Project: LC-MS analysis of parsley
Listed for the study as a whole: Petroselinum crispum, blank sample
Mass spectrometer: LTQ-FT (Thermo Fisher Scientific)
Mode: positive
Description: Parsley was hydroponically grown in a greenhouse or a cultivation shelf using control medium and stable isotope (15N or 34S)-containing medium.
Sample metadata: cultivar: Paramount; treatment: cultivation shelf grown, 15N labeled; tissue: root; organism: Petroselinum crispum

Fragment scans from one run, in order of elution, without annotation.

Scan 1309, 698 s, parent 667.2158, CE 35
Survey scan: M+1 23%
325.071 (10%) / 356.044 (14%) / 421.317 (10%) / 487.155 (12%) / 502.067 (18%) /
518.067 (26%) / 519.069 (100%) / 520.849 (12%) / 529.939 (12%) / 569.081 (42%) /
587.494 (21%) / 604.776 (15%) / 647.926 (9%) / 649.111 (32%)

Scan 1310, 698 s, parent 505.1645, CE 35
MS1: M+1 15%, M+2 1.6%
357.110 (71%) / 487.242 (100%)

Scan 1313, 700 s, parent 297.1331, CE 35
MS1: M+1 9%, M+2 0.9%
130.982 (6%) / 148.948 (100%)

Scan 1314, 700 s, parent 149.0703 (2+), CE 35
130.894 (100%)

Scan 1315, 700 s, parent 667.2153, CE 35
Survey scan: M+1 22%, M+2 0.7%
457.172 (36%) / 500.219 (36%) / 569.085 (79%) / 649.118 (100%) / 649.790 (25%)

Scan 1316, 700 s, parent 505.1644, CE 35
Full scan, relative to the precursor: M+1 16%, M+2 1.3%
197.982 (13%) / 254.288 (8%) / 327.329 (7%) / 339.267 (9%) / 342.986 (6%) /
357.070 (100%) / 375.201 (6%) / 461.089 (6%) / 487.161 (49%) / 488.411 (7%)

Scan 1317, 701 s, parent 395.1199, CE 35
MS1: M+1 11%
130.963 (19%) / 148.915 (100%) / 377.131 (26%)

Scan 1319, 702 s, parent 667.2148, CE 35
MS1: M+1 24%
407.256 (26%) / 518.601 (30%) / 520.444 (42%) / 533.530 (12%) / 551.061 (20%) /
551.671 (11%) / 567.149 (16%) / 567.997 (16%) / 568.971 (100%) / 603.766 (22%) /
649.442 (15%)

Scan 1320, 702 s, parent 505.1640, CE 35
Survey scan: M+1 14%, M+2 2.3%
148.961 (18%) / 357.068 (100%) / 460.159 (16%) / 469.316 (44%) / 487.326 (78%)

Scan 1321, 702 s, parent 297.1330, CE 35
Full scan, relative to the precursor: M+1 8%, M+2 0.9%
149.040 (100%) / 150.060 (90%) / 280.081 (4%) / 282.035 (12%)

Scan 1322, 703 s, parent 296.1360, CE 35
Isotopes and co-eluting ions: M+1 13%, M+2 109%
251.258 (99%) / 277.290 (58%) / 286.695 (100%)

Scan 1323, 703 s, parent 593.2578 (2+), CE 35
443.242 (8%) / 445.036 (100%) / 446.224 (11%) / 494.905 (13%) / 547.130 (16%)

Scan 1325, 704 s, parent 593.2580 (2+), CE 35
324.671 (24%) / 337.075 (16%) / 347.051 (21%) / 445.128 (96%) / 494.810 (100%) /
575.209 (30%)

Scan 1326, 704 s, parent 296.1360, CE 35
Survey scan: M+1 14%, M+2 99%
236.241 (68%) / 277.511 (100%)

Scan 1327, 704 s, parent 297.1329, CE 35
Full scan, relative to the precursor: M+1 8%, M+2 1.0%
149.078 (100%) / 150.050 (83%) / 280.095 (6%)

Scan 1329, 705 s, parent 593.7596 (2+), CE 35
444.910 (84%) / 495.045 (100%)

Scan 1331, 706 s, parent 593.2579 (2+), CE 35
298.231 (25%) / 356.488 (42%) / 445.041 (100%) / 495.051 (90%) / 575.529 (55%)

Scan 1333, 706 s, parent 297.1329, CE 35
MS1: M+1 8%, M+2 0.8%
149.004 (100%) / 150.007 (98%)

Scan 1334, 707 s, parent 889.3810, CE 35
889.670 (100%)

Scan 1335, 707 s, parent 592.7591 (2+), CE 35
443.602 (19%) / 444.254 (100%) / 494.131 (21%)

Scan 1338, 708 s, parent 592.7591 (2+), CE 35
337.009 (22%) / 444.029 (100%) / 444.992 (39%)

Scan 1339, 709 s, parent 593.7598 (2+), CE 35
458.258 (18%) / 494.709 (100%) / 495.355 (16%) / 548.298 (16%) / 575.091 (20%)

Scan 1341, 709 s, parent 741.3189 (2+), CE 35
223.187 (100%) / 380.498 (67%)

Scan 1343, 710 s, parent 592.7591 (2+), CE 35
403.033 (81%) / 430.038 (31%) / 443.917 (64%) / 575.475 (100%)

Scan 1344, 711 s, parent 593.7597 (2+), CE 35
337.305 (22%) / 444.942 (27%) / 445.837 (17%) / 494.996 (100%) / 548.236 (15%) /
1054.613 (32%)

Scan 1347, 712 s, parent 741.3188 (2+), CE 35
222.978 (100%) / 592.661 (89%)

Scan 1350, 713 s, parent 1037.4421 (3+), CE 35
1037.670 (100%)

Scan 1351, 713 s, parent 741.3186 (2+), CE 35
223.141 (100%) / 429.319 (47%) / 544.146 (70%) / 650.950 (52%)

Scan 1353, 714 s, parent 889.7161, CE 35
791.031 (100%)

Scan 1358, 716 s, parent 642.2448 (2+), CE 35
308.106 (11%) / 335.454 (100%) / 484.115 (21%) / 526.987 (13%) / 544.155 (37%)
